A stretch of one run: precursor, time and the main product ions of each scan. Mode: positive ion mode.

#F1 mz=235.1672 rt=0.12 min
62.9242 (7), 71.9006 (4), 105.0221 (3), 108.9173 (4), 111.9784 (4), 112.9893 (9), 123.0712 (5), 124.0143 (5), 128.8563 (11), 133.0923 (7), 135.1187 (5), 137.0120 (6), 151.0004 (9), 152.0383 (8), 161.9893 (3), 163.0013 (4), 174.9863 (9), 175.9541 (12), 177.2055 (8), 179.0659 (39), 193.0659 (17), 199.0964 (7), 207.2211 (8), 217.0897 (100), 218.0680 (11)

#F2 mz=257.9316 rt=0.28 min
89.1052 (15), 97.0385 (6), 106.9825 (9), 115.1487 (10), 135.1519 (10), 164.0865 (12), 167.1727 (28), 172.8021 (6), 179.1718 (12), 180.0829 (8), 194.0519 (18), 198.1080 (17), 214.0525 (8), 216.2594 (21), 217.0281 (43), 217.9180 (6), 227.9881 (26), 235.0611 (16), 239.9133 (81), 241.1711 (100)

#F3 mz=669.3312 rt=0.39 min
283.1641 (23), 285.0704 (14), 295.3156 (100), 327.1331 (11), 340.0605 (29), 415.1143 (33), 430.3600 (16), 484.8665 (24), 524.6885 (25), 558.9803 (11), 568.7054 (27), 569.9858 (15), 571.3849 (15), 572.0927 (26), 583.9871 (21), 587.8478 (15), 606.9105 (11), 608.6739 (17), 609.5885 (11), 624.8474 (32), 625.9586 (12), 627.9792 (12), 633.4683 (15), 638.3882 (13), 640.1191 (39), 642.8669 (20), 651.3815 (54), 652.3434 (58)

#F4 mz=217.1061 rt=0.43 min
62.9552 (5), 85.0829 (4), 95.1052 (6), 99.0724 (3), 111.0296 (14), 114.0941 (3), 133.0701 (9), 155.1081 (94), 155.9586 (3), 157.0260 (11), 161.1279 (5), 173.0695 (100), 175.0407 (3), 176.0431 (18), 185.0407 (6), 189.0405 (2), 199.1121 (94), 199.9492 (2)

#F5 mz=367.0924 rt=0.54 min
111.1375 (2), 123.0390 (3), 137.0800 (4), 164.9064 (2), 182.9872 (5), 206.9570 (3), 227.0982 (6), 241.2827 (2), 254.3207 (5), 259.2346 (3), 269.2596 (4), 276.2023 (3), 283.1178 (7), 291.1356 (7), 293.1848 (2), 295.1627 (4), 303.2646 (6), 307.2075 (8), 309.0384 (100), 311.3546 (3), 324.2155 (5), 326.0165 (4), 331.3955 (3), 340.0629 (37), 340.9238 (6), 347.7012 (3), 350.3451 (7), 358.6658 (5)

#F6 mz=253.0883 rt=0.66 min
59.0388 (5), 85.0496 (3), 111.0143 (5), 123.0850 (4), 125.1654 (3), 127.1457 (5), 135.1312 (4), 139.0549 (7), 147.1265 (3), 151.1103 (4), 152.9516 (4), 174.9641 (13), 177.1351 (4), 183.0045 (4), 185.1315 (4), 189.1694 (3), 191.1110 (3), 192.9802 (13), 195.0967 (14), 196.1645 (8), 197.0303 (4), 207.1123 (10), 209.1031 (9), 211.2028 (16), 211.9948 (4), 217.1684 (15), 235.1753 (100), 235.8786 (3)

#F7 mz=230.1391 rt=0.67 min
73.9911 (4), 136.0198 (10), 145.9773 (6), 148.0680 (14), 170.1109 (13), 183.0507 (13), 185.1526 (6), 186.0000 (14), 188.9597 (11), 211.9312 (41), 213.1501 (100)

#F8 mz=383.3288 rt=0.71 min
137.0836 (7), 157.0779 (7), 188.9937 (9), 191.2409 (7), 217.2030 (6), 241.1125 (6), 247.2139 (45), 258.1556 (6), 271.2590 (13), 281.1917 (6), 295.3242 (7), 297.0390 (6), 298.0274 (10), 317.0622 (6), 320.8863 (13), 322.8854 (52), 324.0174 (19), 325.1180 (15), 325.9337 (7), 327.1126 (35), 335.0186 (6), 339.2710 (15), 341.0455 (12), 343.1322 (7), 351.3579 (13), 357.0154 (14), 365.1314 (100), 366.0986 (33)

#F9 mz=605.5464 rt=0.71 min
180.9870 (58), 187.0217 (25), 245.2710 (26), 247.2668 (77), 248.2577 (22), 265.2480 (87), 266.2809 (44), 323.2305 (29), 369.2223 (29), 416.3165 (100), 445.0382 (28), 504.3581 (22), 520.0795 (36), 529.6486 (25), 532.1212 (55), 542.9951 (45), 544.9437 (43), 547.2464 (31), 553.9926 (42), 560.9207 (99), 563.7273 (33), 566.0950 (21), 583.6638 (49), 587.2319 (92), 588.0015 (69), 589.4742 (24), 591.4051 (22), 597.5822 (59)

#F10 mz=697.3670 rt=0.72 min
321.7536 (23), 323.3601 (79), 340.0785 (31), 423.8470 (21), 496.7519 (17), 500.3006 (19), 513.1327 (16), 526.0134 (35), 547.7973 (20), 551.1825 (23), 551.8215 (29), 569.1264 (14), 573.9910 (19), 577.6998 (24), 578.3864 (17), 599.3588 (28), 602.9052 (22), 613.5674 (39), 635.9572 (23), 636.9316 (15), 637.8353 (22), 639.5989 (22), 652.8115 (59), 654.0084 (32), 665.2698 (47), 679.0004 (87), 679.9160 (100), 680.7910 (69)

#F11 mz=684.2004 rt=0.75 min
299.1093 (3), 315.2181 (4), 341.0497 (20), 355.1220 (14), 359.2174 (2), 364.9250 (2), 429.0927 (100), 430.3164 (4), 513.0655 (2), 528.5844 (2), 569.8997 (2), 598.9183 (4), 600.2081 (3), 602.6655 (4), 604.0225 (2), 624.2776 (8), 627.3072 (6), 633.0151 (3), 635.8870 (3), 641.7038 (3), 648.7244 (3), 654.0772 (4), 662.9249 (11), 664.9989 (3), 665.8570 (8), 666.6119 (5), 667.4155 (2), 675.7905 (4)

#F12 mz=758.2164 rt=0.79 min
221.0868 (9), 265.1384 (4), 267.0171 (5), 281.1118 (100), 298.9955 (15), 341.0336 (19), 355.2195 (14), 415.1093 (22), 429.0976 (71), 503.2203 (68), 518.9877 (5), 544.3531 (6), 549.3093 (6), 554.8019 (6), 555.8382 (6), 556.5010 (7), 568.9612 (5), 576.0900 (5), 596.2757 (9), 612.4608 (6), 672.7798 (9), 673.7453 (7), 696.1669 (11), 698.5334 (8), 715.0385 (6), 715.9418 (5), 740.0134 (13), 740.7443 (18)

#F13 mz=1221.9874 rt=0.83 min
775.0266 (32), 937.3945 (41), 965.9498 (100), 1126.5420 (58), 1134.5068 (50), 1177.4585 (31)

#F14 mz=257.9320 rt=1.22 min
76.0148 (13), 108.9553 (19), 121.0119 (18), 128.0448 (17), 131.0696 (4), 161.1014 (24), 173.1857 (10), 180.0174 (25), 180.9782 (21), 183.1243 (12), 184.8751 (8), 198.1649 (9), 199.1720 (13), 200.0324 (21), 213.1598 (9), 216.9267 (100), 223.1433 (9), 229.2070 (10), 232.9389 (10), 239.2072 (21), 240.2081 (76), 241.2491 (81)

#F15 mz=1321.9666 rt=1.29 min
1109.6251 (100), 1169.4020 (49), 1192.4884 (18)

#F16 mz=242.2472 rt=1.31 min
83.9409 (4), 93.0636 (14), 106.9929 (3), 113.0850 (10), 114.0166 (3), 141.1360 (9), 149.1151 (3), 151.1275 (2), 173.0629 (5), 181.1675 (19), 183.1649 (14), 184.0158 (10), 186.0475 (19), 189.2248 (13), 196.1654 (16), 197.0945 (22), 197.9002 (46), 198.9264 (8), 200.0474 (4), 200.9689 (14), 202.0161 (16), 206.1792 (22), 207.2319 (16), 211.2612 (8), 212.0025 (8), 224.1660 (75), 225.2079 (100)

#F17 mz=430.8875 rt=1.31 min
209.0034 (24), 211.0064 (9), 259.0672 (11), 300.9175 (11), 318.9936 (49), 320.9258 (100), 333.1643 (9), 335.3906 (10), 341.0512 (27), 341.9648 (52), 343.0959 (79), 345.9294 (9), 346.8148 (15), 350.6688 (18), 355.0947 (14), 359.4149 (11), 361.0222 (17), 370.8409 (26), 372.9426 (11), 373.8459 (12), 386.9726 (24), 404.1240 (11), 404.8835 (16), 412.2112 (13), 412.9661 (57), 413.9767 (16), 418.8947 (10), 422.2569 (22)

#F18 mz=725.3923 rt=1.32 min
177.0946 (25), 338.9369 (11), 350.2423 (17), 352.4288 (20), 500.7615 (21), 585.3013 (14), 593.4551 (10), 604.5305 (12), 609.0221 (16), 627.4569 (15), 632.3719 (11), 634.9841 (12), 638.5137 (20), 639.3752 (19), 648.8564 (19), 651.6541 (32), 664.2271 (14), 664.9856 (11), 667.7116 (28), 680.9141 (29), 681.8859 (53), 682.7867 (23), 694.4542 (21), 705.2474 (32), 707.0850 (48), 708.2503 (100), 709.4225 (17), 720.0282 (15)

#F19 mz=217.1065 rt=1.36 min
82.9859 (5), 85.0182 (9), 89.0869 (5), 111.1094 (7), 129.1650 (9), 134.9532 (8), 155.0023 (100), 156.1289 (6), 157.0236 (29), 158.0063 (23), 158.9847 (2), 161.1295 (5), 173.1143 (87), 173.9464 (2), 175.1137 (1), 175.9780 (78), 193.9763 (5), 199.0714 (96), 199.9572 (4)

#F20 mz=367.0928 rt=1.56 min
95.0763 (6), 128.8669 (4), 141.0947 (7), 164.1023 (4), 197.1116 (3), 207.0006 (3), 224.8531 (3), 243.1030 (3), 255.7157 (3), 278.9751 (3), 282.1642 (4), 284.9995 (5), 290.9356 (3), 293.1994 (3), 307.1740 (18), 309.0172 (100), 309.7849 (11), 311.2712 (6), 321.2451 (3), 323.0072 (5), 325.3161 (6), 326.0274 (5), 335.2949 (4), 337.1994 (3), 340.0919 (45), 345.0968 (3), 349.2232 (59), 350.2106 (8)

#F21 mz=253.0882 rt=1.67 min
81.0827 (2), 83.0447 (2), 95.1290 (2), 98.9367 (1), 123.0210 (5), 128.9951 (1), 141.0965 (2), 147.0902 (9), 151.1262 (7), 155.1154 (4), 157.1676 (1), 165.1364 (6), 167.1295 (2), 169.0985 (6), 175.1169 (6), 176.9183 (14), 193.2442 (21), 193.9867 (2), 195.1016 (9), 196.2383 (2), 197.1621 (2), 207.1737 (15), 211.0834 (21), 211.8961 (1), 217.2270 (14), 225.2093 (6), 235.2349 (100), 235.9133 (1)

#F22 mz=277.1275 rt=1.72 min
109.1290 (4), 137.0606 (9), 147.0969 (6), 149.0411 (9), 163.1023 (3), 179.0840 (4), 183.1198 (7), 185.0340 (10), 189.1070 (7), 190.1976 (4), 199.1337 (7), 203.1248 (26), 205.0118 (10), 217.0207 (34), 219.1198 (3), 230.0914 (4), 231.2829 (5), 233.0566 (9), 234.9715 (5), 235.8260 (5), 236.9304 (9), 241.2268 (9), 249.1429 (7), 254.9605 (6), 259.0038 (100), 260.0858 (27)

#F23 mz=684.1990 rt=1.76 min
206.9464 (4), 250.9616 (2), 341.0506 (17), 355.0994 (29), 395.1027 (3), 419.1874 (2), 429.1299 (100), 430.9644 (3), 445.0628 (5), 452.1065 (3), 484.5900 (2), 499.3976 (4), 536.9133 (2), 544.0280 (3), 546.8754 (2), 599.0626 (4), 599.9327 (2), 610.8716 (2), 613.4802 (3), 624.8339 (7), 640.9334 (2), 651.1135 (2), 658.9119 (6), 662.6526 (5), 665.8529 (10), 666.8423 (11), 667.6093 (8), 676.2959 (4)

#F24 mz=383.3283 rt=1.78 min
157.1558 (7), 160.9492 (11), 197.1244 (6), 231.1609 (7), 239.1646 (19), 247.2545 (45), 267.0068 (6), 284.9991 (16), 299.1304 (13), 313.1933 (10), 320.8661 (9), 322.2609 (7), 323.1141 (32), 323.9064 (25), 325.1368 (23), 327.0337 (28), 327.9127 (12), 329.2443 (10), 337.3756 (19), 338.3120 (8), 339.0909 (18), 341.7976 (8), 357.0403 (10), 357.9258 (8), 364.9890 (100), 365.7451 (27), 366.3995 (20), 367.1395 (11)

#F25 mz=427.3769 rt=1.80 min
110.9638 (11), 129.0159 (16), 185.1510 (16), 197.1746 (2), 203.1248 (6), 207.0298 (3), 265.7218 (4), 269.2064 (100), 284.8333 (3), 287.2250 (26), 297.2416 (5), 309.0147 (3), 313.1577 (4), 315.2650 (15), 328.8790 (9), 329.6523 (3), 342.0556 (2), 342.9923 (6), 344.8862 (9), 365.2351 (3), 367.1061 (5), 376.8755 (4), 380.3403 (3), 381.0742 (5), 383.0440 (12), 383.9896 (5), 409.0617 (13), 410.1951 (20)

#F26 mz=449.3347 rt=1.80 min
142.1188 (28), 150.0959 (11), 151.0505 (10), 165.0028 (11), 172.1028 (20), 192.1075 (13), 218.1792 (8), 290.2478 (38), 295.2773 (9), 342.3086 (12), 364.3210 (19), 364.9624 (12), 369.3484 (9), 371.0082 (10), 386.7121 (23), 387.4250 (9), 389.0515 (91), 391.0307 (30), 405.1837 (33), 406.2725 (23), 413.4528 (11), 418.2815 (14), 422.9622 (9), 423.9168 (11), 430.8402 (100), 431.8841 (65), 432.6608 (18), 433.2832 (36)

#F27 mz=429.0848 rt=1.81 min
124.9753 (2), 201.1841 (3), 207.0209 (4), 208.9643 (5), 270.2787 (4), 271.3025 (6), 318.9303 (47), 320.1079 (4), 322.6738 (3), 331.8569 (4), 341.0916 (100), 342.1246 (8), 343.9617 (4), 346.9236 (9), 351.2971 (2), 359.0988 (12), 368.0110 (2), 369.0791 (3), 370.1857 (2), 371.3315 (5), 383.1984 (4), 384.9299 (5), 385.8910 (3), 387.1245 (4), 391.0231 (2), 402.9463 (2), 411.0997 (11), 412.0523 (3)

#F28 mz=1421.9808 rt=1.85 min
1062.0350 (42), 1236.0785 (33), 1286.3223 (100), 1347.9720 (55), 1377.3826 (37)

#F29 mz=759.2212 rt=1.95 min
221.0181 (17), 281.0041 (100), 282.0729 (55), 340.7802 (13), 355.0687 (23), 356.1179 (9), 358.8277 (17), 414.9199 (13), 416.0675 (12), 429.0566 (34), 430.1261 (25), 492.2897 (18), 503.2360 (72), 504.2512 (52), 605.4932 (33), 631.2641 (34), 662.6653 (12), 676.7816 (14), 699.5878 (18), 715.5104 (80), 716.7178 (12), 718.9898 (19), 723.0646 (18), 724.8892 (10), 730.1934 (19), 731.6937 (18), 741.8680 (18), 749.8214 (21)

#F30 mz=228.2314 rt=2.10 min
71.0570 (4), 98.8810 (7), 102.0310 (22), 109.9606 (6), 121.9824 (5), 127.0898 (13), 142.0930 (11), 147.1896 (4), 154.1261 (33), 165.0460 (15), 166.1223 (6), 168.0978 (17), 170.0491 (19), 172.0121 (14), 175.2158 (21), 183.0733 (10), 183.9244 (7), 186.0873 (8), 193.2108 (38), 198.2099 (8), 210.1837 (100), 211.0648 (91), 213.0337 (10)

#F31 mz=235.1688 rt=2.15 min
71.0640 (7), 73.0917 (7), 97.1261 (3), 109.0078 (15), 121.1523 (8), 128.9249 (62), 135.0771 (12), 137.1660 (15), 158.9983 (3), 161.0840 (21), 173.0180 (9), 175.1685 (14), 179.0540 (17), 189.2155 (11), 192.0796 (9), 193.0485 (100), 193.9092 (5), 204.9894 (7), 207.2305 (7), 208.0881 (14), 217.2324 (99), 218.1092 (13), 218.9054 (12)

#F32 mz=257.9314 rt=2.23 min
81.1112 (8), 99.0173 (15), 126.0281 (15), 128.0510 (19), 132.0204 (16), 143.0137 (21), 145.0391 (18), 149.8331 (10), 153.0841 (8), 183.1999 (15), 197.1861 (21), 198.0140 (5), 199.9482 (13), 201.1141 (42), 215.8138 (13), 217.0313 (31), 222.2180 (26), 223.1747 (11), 229.0602 (6), 234.8969 (29), 239.2010 (58), 240.9455 (100)

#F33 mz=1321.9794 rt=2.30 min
1161.8519 (24), 1236.8558 (64), 1242.5739 (44), 1271.8632 (100)

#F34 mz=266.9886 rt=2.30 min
98.9817 (4), 121.0736 (5), 122.9776 (11), 129.0200 (7), 133.0564 (6), 136.1060 (3), 139.1168 (4), 141.0126 (5), 151.0010 (5), 155.0362 (6), 156.0969 (6), 164.1757 (8), 169.0555 (20), 189.1285 (7), 190.9576 (8), 193.0032 (7), 205.1422 (3), 206.2125 (3), 207.1288 (15), 208.1854 (6), 209.1192 (12), 221.2106 (10), 225.0201 (11), 225.8240 (9), 231.1783 (22), 239.2637 (8), 248.2158 (43), 249.2065 (100)

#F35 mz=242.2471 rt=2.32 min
80.9489 (12), 88.0558 (5), 96.0894 (8), 105.0841 (11), 108.0163 (6), 109.0415 (5), 117.0386 (4), 145.9720 (20), 152.0931 (9), 167.1173 (8), 168.1423 (8), 169.1736 (10), 175.8526 (5), 186.0108 (9), 197.9183 (40), 198.8846 (3), 199.7737 (4), 201.0210 (20), 205.2136 (19), 207.1703 (13), 214.1449 (4), 217.0120 (12), 224.0822 (100), 225.2742 (94)

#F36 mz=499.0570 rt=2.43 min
138.1493 (9), 160.0006 (4), 170.1395 (7), 174.0523 (6), 302.0974 (5), 307.1849 (4), 325.3292 (3), 334.9359 (8), 359.0061 (11), 366.0344 (31), 367.2482 (4), 385.0882 (10), 387.0432 (12), 413.4974 (16), 414.4220 (11), 415.0743 (4), 422.9172 (3), 427.2673 (5), 438.9749 (37), 440.2609 (4), 440.9381 (6), 451.2496 (6), 454.9572 (25), 456.7838 (14), 472.8926 (14), 480.7893 (100), 481.8189 (23), 482.5130 (7)

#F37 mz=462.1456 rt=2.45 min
171.1470 (2), 218.1614 (2), 247.0396 (2), 255.0833 (3), 274.3291 (2), 303.1810 (2), 316.8376 (3), 329.0947 (4), 351.0872 (2), 364.1537 (3), 376.9066 (4), 380.9233 (5), 389.8572 (3), 398.9479 (7), 401.9945 (3), 404.1197 (4), 404.8273 (6), 414.1510 (2), 418.0722 (3), 419.0703 (8), 420.7263 (5), 425.1303 (2), 431.4404 (3), 437.0287 (4), 443.9475 (21), 445.1291 (100), 446.0366 (8), 454.4853 (4)

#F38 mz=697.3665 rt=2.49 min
241.2542 (8), 327.1265 (8), 340.0680 (13), 416.3417 (31), 468.9002 (15), 477.0315 (14), 483.2754 (15), 503.0220 (20), 503.7829 (17), 513.0005 (24), 557.0024 (15), 565.9100 (8), 571.2878 (9), 602.8301 (7), 611.8564 (25), 614.9257 (20), 615.8413 (18), 621.8021 (8), 623.1324 (23), 635.9277 (14), 636.9853 (19), 637.8644 (37), 639.7116 (14), 653.7315 (25), 661.1086 (10), 670.7922 (29), 678.8820 (100), 680.0754 (90)

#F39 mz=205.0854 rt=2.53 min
95.1018 (4), 105.1455 (6), 121.0002 (20), 123.0583 (36), 135.0655 (8), 149.1289 (61), 152.1899 (7), 162.9960 (14), 164.0255 (100), 178.0471 (16), 187.0789 (20), 188.0948 (16)

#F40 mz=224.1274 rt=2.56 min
60.9293 (6), 62.9930 (8), 81.0407 (14), 93.0899 (16), 96.0378 (10), 149.9396 (16), 163.1206 (17), 165.1304 (59), 178.1823 (6), 180.9002 (6), 182.0986 (8), 183.1389 (62), 188.1410 (10), 206.1453 (96), 207.2498 (100), 209.1852 (24)

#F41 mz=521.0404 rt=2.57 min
122.9058 (8), 216.1227 (12), 235.1059 (18), 251.2211 (17), 340.7823 (9), 363.0814 (20), 370.1374 (12), 384.4137 (9), 410.1272 (9), 421.2415 (8), 423.1234 (23), 425.0150 (18), 440.8044 (9), 446.1093 (19), 459.3740 (32), 460.8294 (37), 462.8990 (34), 463.5157 (13), 473.2955 (8), 475.1012 (19), 476.9257 (45), 477.5516 (11), 495.8229 (8), 499.5485 (16), 502.8478 (100), 503.8171 (70), 504.4613 (34), 505.1180 (14)

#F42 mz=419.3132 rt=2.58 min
70.9559 (13), 127.0466 (100), 149.0121 (53), 163.0284 (17), 169.0335 (15), 270.2765 (24), 275.0940 (84), 285.0385 (26), 289.1754 (19), 293.1597 (56), 305.1088 (25), 307.3514 (13), 318.7912 (13), 320.2374 (19), 334.9406 (22), 338.7795 (21), 341.0409 (16), 342.8593 (12), 358.2467 (24), 361.2281 (31), 370.1787 (12), 374.7660 (56), 376.9275 (24), 382.9982 (12), 401.0871 (42), 402.0274 (41), 402.8746 (14), 408.1836 (24)

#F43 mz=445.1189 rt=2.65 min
139.1340 (2), 271.1613 (2), 307.1734 (2), 325.1138 (3), 327.2533 (2), 341.2257 (5), 363.0473 (3), 363.8711 (3), 369.7445 (3), 371.0949 (2), 381.9409 (5), 383.0959 (4), 384.9921 (6), 385.9580 (5), 387.0966 (2), 400.9961 (7), 402.9252 (7), 410.3404 (2), 413.0843 (2), 419.2991 (2), 424.3364 (6), 425.3257 (2), 426.9875 (9), 428.2078 (7), 429.1133 (100), 429.7447 (3), 436.7059 (21), 437.3607 (13)

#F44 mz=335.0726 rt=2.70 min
98.9647 (4), 109.0715 (2), 113.9965 (1), 127.9928 (5), 145.0716 (2), 146.0128 (2), 154.9713 (2), 159.0023 (3), 160.0090 (41), 163.0577 (2), 172.9510 (21), 173.9926 (12), 175.9903 (30), 185.1787 (2), 202.9779 (4), 217.0446 (22), 243.0731 (6), 260.9868 (100), 261.7098 (1), 274.9383 (1), 277.2677 (1), 289.1645 (18), 291.2084 (3), 299.1471 (2), 317.2396 (13)

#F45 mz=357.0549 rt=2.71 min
154.9579 (2), 176.9341 (14), 181.0439 (100), 181.9610 (11), 195.0585 (2), 198.0166 (49), 203.0699 (8), 213.2073 (1), 217.0685 (1), 235.1245 (3), 239.0653 (30), 253.1209 (6), 262.1881 (2), 263.1393 (2), 265.0836 (3), 269.1713 (4), 313.1080 (55), 315.1799 (1), 321.1737 (2), 329.1660 (1), 339.1061 (4), 340.0679 (1)

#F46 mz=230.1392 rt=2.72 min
94.1076 (2), 131.8750 (1), 150.1201 (2), 170.1138 (2), 230.1397 (100)

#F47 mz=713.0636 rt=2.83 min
285.9075 (7), 369.1428 (12), 417.2556 (6), 499.0224 (6), 500.4031 (12), 510.4658 (6), 537.3881 (11), 570.0517 (6), 623.2188 (8), 626.0455 (18), 627.5845 (20), 641.5513 (47), 642.4788 (7), 645.6080 (7), 648.2790 (14), 667.9245 (12), 669.5314 (95), 677.4387 (19), 678.4766 (9), 680.5999 (18), 681.4091 (7), 686.2336 (10), 695.4916 (100), 696.3963 (59), 697.6274 (11), 700.4346 (16), 701.3442 (33), 702.4653 (22)

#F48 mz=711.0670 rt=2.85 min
309.2024 (3), 345.2242 (3), 448.3481 (3), 507.2034 (2), 516.8527 (2), 561.3230 (3), 579.3798 (4), 592.6948 (4), 598.5977 (5), 605.3842 (4), 606.4362 (3), 608.5613 (3), 635.1693 (5), 653.0112 (8), 667.4207 (4), 672.3836 (4), 675.4602 (11), 676.4846 (13), 679.3882 (5), 692.8766 (22), 693.5683 (100), 694.5040 (49), 695.4081 (3), 697.1210 (3), 698.0303 (12), 699.1988 (20), 700.0845 (7), 701.2012 (4)

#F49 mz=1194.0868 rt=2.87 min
789.5692 (12), 837.5166 (4), 999.7772 (29), 1008.8051 (6), 1031.1064 (6), 1063.8546 (11), 1082.0332 (6), 1097.7810 (21), 1132.5063 (10), 1152.5907 (8), 1157.9650 (25), 1158.8606 (19), 1176.4344 (20), 1177.6550 (100), 1182.9133 (52)

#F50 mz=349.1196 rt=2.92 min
116.0530 (3), 159.0396 (35), 172.0832 (3), 173.1546 (3), 174.1626 (3), 186.1205 (6), 190.0399 (25), 199.1713 (3), 200.0151 (38), 200.8311 (3), 204.1181 (7), 216.1999 (4), 217.1407 (100), 223.1725 (3), 231.1090 (12), 232.1149 (16), 234.0026 (68), 259.3000 (5), 283.2212 (6), 289.2920 (5), 302.2903 (3), 303.2513 (7), 305.3060 (3), 317.1691 (14), 321.3314 (4), 331.2911 (44), 332.3176 (9), 340.8221 (8)

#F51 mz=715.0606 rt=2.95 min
257.2679 (6), 335.1599 (41), 339.0552 (44), 381.1442 (62), 429.4514 (10), 504.3652 (21), 529.3599 (7), 530.3699 (6), 573.7393 (6), 593.2332 (8), 617.5514 (6), 620.0762 (6), 629.5469 (10), 643.8369 (10), 669.4380 (12), 670.5394 (15), 679.4643 (15), 680.4487 (8), 683.2902 (18), 687.9429 (9), 689.3270 (7), 695.8604 (9), 697.2047 (76), 698.1796 (100), 699.0713 (12), 703.4471 (7), 704.3767 (16), 706.6740 (39)

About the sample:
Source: Homo sapiens
Acquired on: LTQ Orbitrap Velos
Run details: treatment: MERS-CoV delta35 mutant infection; material: Calu-3 2B4 cells; method: lipidomics, positive mode; time: 0 hours
Title: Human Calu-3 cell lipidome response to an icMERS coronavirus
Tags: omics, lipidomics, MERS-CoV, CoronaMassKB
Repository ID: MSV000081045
